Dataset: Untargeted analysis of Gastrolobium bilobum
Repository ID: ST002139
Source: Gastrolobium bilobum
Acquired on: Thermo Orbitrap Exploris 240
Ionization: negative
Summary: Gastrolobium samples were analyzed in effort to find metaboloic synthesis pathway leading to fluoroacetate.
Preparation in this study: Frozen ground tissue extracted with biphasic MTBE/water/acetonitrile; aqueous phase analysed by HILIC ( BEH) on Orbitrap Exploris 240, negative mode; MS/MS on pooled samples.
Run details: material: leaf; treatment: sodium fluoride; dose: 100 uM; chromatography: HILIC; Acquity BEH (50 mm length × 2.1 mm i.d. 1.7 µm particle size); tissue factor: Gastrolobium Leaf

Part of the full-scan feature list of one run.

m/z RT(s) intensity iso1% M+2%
116.9285 62 3.1e5 - -
166.9962 62 5.4e5 - -
324.9584 62 1.6e5 - -
176.8174 62 1.2e5 - -
503.1925 62 3.6e5 - -
250.0027 62 3.0e5 - -
224.7629 62 2.8e5 - -
346.0156 62 2.0e5 - -
554.9965 62 1.7e5 - -
156.9755 62 1.3e5 - -
299.0651 62 1.1e5 - -
417.9476 62 9.5e4 - -
80.9169 63 4.6e5 - -
239.0309 63 4.3e5 - -
220.7668 63 1.9e5 - -
117.0193 63 1.8e5 - -
302.0662 63 1.5e5 - -
63.5043 63 1.1e5 - -
275.0408 63 1.1e5 - -
307.0182 63 3.4e5 - -
337.0190 63 1.3e5 - -
227.0540 63 2.5e5 - -
197.0067 63 2.4e5 - -
113.9911 63 1.5e5 - -
68.0016 63 1.3e5 - -
257.9866 63 1.2e5 - -
224.0564 63 3.4e5 - -
258.0287 63 2.5e5 - -
308.9843 63 2.4e5 - -
78.9178 63 1.4e5 - -
478.1073 63 1.3e5 - -
388.0635 63 1.1e5 - -
59.0133 63 1.1e5 - -
180.8130 63 1.1e5 - -
309.0800 63 4.9e5 - -
177.0226 63 1.7e5 - -
112.0121 63 3.9e5 - -
101.0244 63 3.7e5 - -
259.0071 63 3.5e5 - -
240.0351 63 2.2e5 - -
255.9368 63 1.7e5 - -
86.0328 63 1.5e5 - -
193.0260 63 1.4e5 - -
256.9706 63 4.0e5 - -
232.0033 63 1.8e5 - -
113.9910 63 1.5e5 - -
60.9931 63 1.1e5 - -
477.1039 64 5.5e5 - -
130.0227 64 5.5e5 - -
227.0596 64 2.5e5 - -
329.0852 64 2.3e5 - -
311.1689 64 1.9e5 - -
177.0679 64 1.5e5 - -
308.0225 64 1.3e5 - -
333.0986 64 1.7e5 - -
176.0646 64 1.5e5 - -
554.9964 64 1.3e5 - -
319.1161 64 4.6e5 - -
314.1016 64 2.7e5 - -
238.0104 64 2.4e5 - -
369.0076 64 1.1e5 - -
175.0159 64 6.2e5 - -
386.0565 64 5.7e5 - -
176.0193 64 4.6e5 - -
150.0561 64 3.6e5 - -
387.0600 64 2.7e5 - -
353.1090 64 2.4e5 - -
368.0619 64 2.3e5 - -
337.0778 64 2.2e5 - -
348.0429 64 1.4e5 - -
147.0299 64 5.8e5 - -
445.1228 64 4.3e5 - -
83.0138 64 4.1e5 - -
194.0459 64 2.8e5 - -
275.0409 64 1.9e5 - -
315.1051 64 1.9e5 - -
266.0895 64 1.5e5 - -
291.0357 64 1.4e5 - -
145.0045 64 1.3e5 - -
339.1049 64 1.2e5 - -
144.0020 65 5.3e5 - -
73.0295 65 3.5e5 - -
101.0154 65 2.8e5 - -
178.0260 65 1.1e5 - -
382.0628 65 3.5e5 - -
352.0417 65 1.8e5 - -
79.2784 65 6.5e4 - -
364.0523 65 5.6e5 - -
221.0205 65 2.9e5 - -
223.0459 65 2.0e5 - -
131.0261 65 1.5e5 - -
115.0036 65 2.6e5 - -
227.0549 65 1.4e5 - -
278.1246 65 8.7e4 - -
170.9935 65 7.5e4 - -
190.0356 65 3.8e5 - -
322.1143 65 2.7e5 - -
466.2175 65 1.2e5 - -
196.1077 65 1.6e5 - -
375.0155 65 1.4e5 - -
